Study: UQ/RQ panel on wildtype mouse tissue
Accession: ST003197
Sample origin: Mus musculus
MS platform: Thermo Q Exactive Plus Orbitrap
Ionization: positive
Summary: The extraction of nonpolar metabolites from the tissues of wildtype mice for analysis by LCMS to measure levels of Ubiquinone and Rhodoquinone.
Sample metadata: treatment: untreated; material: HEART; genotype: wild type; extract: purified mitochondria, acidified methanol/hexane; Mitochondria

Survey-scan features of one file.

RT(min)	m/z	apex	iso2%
9.73	626.773	2.4e4	-
9.73	782.437	1.7e4	-
9.74	783.568	4.8e4	-
9.74	963.562	3.4e4	-
9.74	870.692	2.5e4	-
9.74	833.592	2.0e4	-
9.74	920.516	2.0e4	-
9.74	921.530	1.9e4	-
9.74	903.527	1.9e4	-
9.74	962.571	2.5e4	-
9.74	895.500	1.6e4	-
9.74	744.549	2.5e4	-
9.75	927.492	2.7e4	-
9.75	880.501	1.8e4	-
9.75	876.509	1.7e4	-
9.75	806.450	1.7e4	-
9.75	897.502	1.7e4	-
9.75	730.561	1.5e4	-
9.75	847.634	1.5e4	-
9.75	687.622	1.4e4	-
9.75	851.479	1.5e4	-
9.75	964.563	2.8e4	-
9.75	831.570	2.1e4	-
9.75	778.560	2.0e4	-
9.75	878.497	1.9e4	-
9.75	736.578	1.7e4	-
9.75	928.776	6.1e4	18
9.75	820.592	4.1e4	-
9.75	847.479	3.9e4	43
9.75	763.603	3.4e4	-
9.75	886.770	3.3e4	-
9.75	738.505	2.0e4	-
9.75	929.587	1.9e4	-
9.75	886.505	1.9e4	-
9.75	953.782	1.8e4	-
9.75	817.678	1.7e4	-
9.76	725.527	5.8e4	-
9.76	950.569	3.2e4	59
9.76	874.747	2.6e4	-
9.76	846.475	2.4e4	-
